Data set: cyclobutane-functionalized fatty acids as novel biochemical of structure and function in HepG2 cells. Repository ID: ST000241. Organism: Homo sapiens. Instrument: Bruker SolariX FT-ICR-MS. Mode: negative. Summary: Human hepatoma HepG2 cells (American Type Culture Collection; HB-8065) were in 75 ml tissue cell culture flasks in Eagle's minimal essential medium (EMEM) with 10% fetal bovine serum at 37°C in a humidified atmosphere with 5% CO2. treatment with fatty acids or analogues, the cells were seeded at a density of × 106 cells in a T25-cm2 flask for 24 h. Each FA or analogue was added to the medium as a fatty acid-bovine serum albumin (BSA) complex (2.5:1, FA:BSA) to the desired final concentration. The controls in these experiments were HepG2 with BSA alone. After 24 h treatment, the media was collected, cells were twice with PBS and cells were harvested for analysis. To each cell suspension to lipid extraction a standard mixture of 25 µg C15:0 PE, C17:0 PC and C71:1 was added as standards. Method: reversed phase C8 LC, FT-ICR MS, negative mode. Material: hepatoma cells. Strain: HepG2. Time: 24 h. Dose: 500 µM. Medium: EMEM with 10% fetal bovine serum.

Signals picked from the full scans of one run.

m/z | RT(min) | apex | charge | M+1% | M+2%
678.589 | 26.80 | 2.1e5 | 1 | 47 | -
814.539 | 26.80 | 2.0e5 | - | - | -
1005.764 | 26.81 | 2.4e5 | 1 | 73 | -
854.649 | 26.81 | 2.2e5 | - | - | -
1085.718 | 26.81 | 2.1e5 | 1 | 79 | 93
829.638 | 26.81 | 2.0e5 | - | - | -
828.635 | 26.86 | 4.2e5 | - | - | -
751.529 | 26.86 | 1.4e5 | - | - | -
1020.686 | 26.87 | 5.9e5 | 1 | 56 | 22
1054.759 | 26.87 | 2.1e5 | - | - | -
1052.733 | 26.92 | 1.7e5 | - | - | -
1049.743 | 26.93 | 8.1e5 | 1 | 56 | -
919.697 | 26.93 | 1.5e5 | - | - | -
1001.726 | 26.93 | 1.5e5 | - | - | -
1023.729 | 26.95 | 1.2e6 | 1 | 68 | 32
858.643 | 26.96 | 2.8e5 | 1 | 69 | -
818.443 | 26.98 | 2.1e5 | - | - | -
1025.777 | 26.98 | 1.6e5 | 1 | 72 | -
669.553 | 26.99 | 1.6e5 | - | - | -
1025.746 | 27.01 | 1.9e6 | 1 | 61 | 33
1051.760 | 27.01 | 6.6e5 | 1 | 67 | 43
803.543 | 27.02 | 3.1e5 | - | - | -
1004.692 | 27.04 | 2.9e5 | - | - | -
671.068 | 27.04 | 1.4e5 | - | - | -
794.550 | 27.05 | 6.5e5 | - | - | -
731.525 | 27.07 | 2.4e5 | 1 | 27 | -
692.605 | 27.10 | 1.3e6 | 1 | 58 | 15
989.771 | 27.11 | 1.6e6 | 1 | 72 | -
1015.784 | 27.11 | 1.0e6 | 1 | 64 | -
1013.769 | 27.11 | 4.8e5 | 1 | 72 | -
1538.040 | 27.11 | 2.3e5 | 1 | 81 | -
987.756 | 27.13 | 6.1e5 | 1 | 64 | -
256.194 | 27.13 | 4.2e5 | - | - | -
795.554 | 27.13 | 3.0e5 | 1 | 55 | -
768.495 | 27.13 | 1.3e5 | - | - | -
666.590 | 27.14 | 4.8e5 | 1 | 54 | 18
756.537 | 27.14 | 3.1e5 | - | - | -
836.520 | 27.14 | 2.6e5 | 1 | 49 | -
810.411 | 27.14 | 1.3e5 | - | - | -
768.536 | 27.16 | 7.7e6 | 1 | 47 | 11
730.522 | 27.16 | 5.0e5 | - | - | -
1196.741 | 27.16 | 2.3e5 | - | - | -
1034.700 | 27.17 | 9.2e5 | 1 | 59 | 26
256.194 | 27.17 | 4.3e5 | 3 | 48 | -
991.786 | 27.19 | 1.8e6 | 1 | 70 | 26
750.511 | 27.19 | 3.2e5 | - | - | -
757.540 | 27.19 | 1.6e5 | - | - | -
808.403 | 27.20 | 1.6e6 | 1 | 37 | -
1017.799 | 27.22 | 7.4e5 | 1 | 69 | 39
993.744 | 27.25 | 2.1e5 | 1 | 59 | -
1247.257 | 27.25 | 1.8e5 | - | - | -
872.658 | 27.26 | 5.6e5 | 1 | 59 | -
1248.258 | 27.26 | 2.6e5 | 1 | 100 | 66
899.649 | 27.26 | 1.4e5 | - | - | -
776.525 | 27.29 | 1.2e6 | 1 | 51 | 16
821.568 | 27.32 | 1.6e5 | - | - | -
1019.710 | 27.32 | 1.6e5 | - | - | -
1003.705 | 27.34 | 1.4e5 | - | - | -
706.620 | 27.35 | 2.3e5 | - | - | -
820.564 | 27.37 | 3.1e5 | - | - | -
1018.707 | 27.37 | 2.7e5 | - | - | -
1053.776 | 27.37 | 1.6e5 | - | - | -
925.662 | 27.41 | 2.1e5 | - | - | -
680.605 | 27.43 | 3.2e5 | 1 | 63 | -
951.676 | 27.43 | 2.0e5 | - | - | -
856.664 | 27.44 | 3.1e5 | 1 | 64 | -
961.741 | 27.46 | 4.0e5 | 1 | 72 | -
846.472 | 27.47 | 2.2e5 | - | - | -
909.713 | 27.47 | 1.9e5 | 1 | 65 | -
969.746 | 27.47 | 1.7e5 | 1 | 53 | -
1009.715 | 27.47 | 1.6e5 | 1 | 56 | -
988.759 | 27.47 | 1.6e5 | - | - | -
956.691 | 27.49 | 2.2e5 | - | - | -
927.679 | 27.50 | 4.5e5 | 1 | 62 | -
935.727 | 27.50 | 4.3e5 | 1 | 75 | 28
891.704 | 27.50 | 3.8e5 | 1 | 50 | -
865.689 | 27.52 | 2.6e5 | - | - | -
979.706 | 27.53 | 6.4e5 | - | - | -
1006.723 | 27.53 | 1.7e5 | - | - | -
996.763 | 27.53 | 1.5e5 | - | - | -
953.692 | 27.55 | 8.9e5 | 1 | 65 | 41
981.699 | 27.55 | 2.2e5 | 1 | 70 | -
917.717 | 27.56 | 2.1e5 | - | - | -
1021.772 | 27.59 | 1.4e5 | - | - | -
918.721 | 27.61 | 1.4e5 | - | - | -
929.674 | 27.64 | 1.6e5 | 1 | 84 | -
943.731 | 27.65 | 1.4e5 | - | - | -
980.710 | 27.67 | 4.2e5 | - | - | -
1037.745 | 27.67 | 3.7e5 | - | - | -
751.514 | 27.67 | 1.7e5 | - | - | -
1063.759 | 27.67 | 1.7e5 | 1 | 76 | -
1322.269 | 27.67 | 1.5e5 | 1 | 108 | -
1040.745 | 27.67 | 1.3e5 | - | - | -
919.733 | 27.68 | 1.1e6 | 1 | 60 | -
1005.720 | 27.68 | 2.8e5 | - | - | -
836.433 | 27.70 | 2.0e6 | 1 | 43 | 10
945.747 | 27.70 | 8.4e5 | 1 | 76 | -
893.720 | 27.70 | 5.5e5 | 1 | 71 | 21
971.761 | 27.70 | 3.8e5 | 1 | 70 | -
773.566 | 27.70 | 1.9e5 | 1 | 50 | -
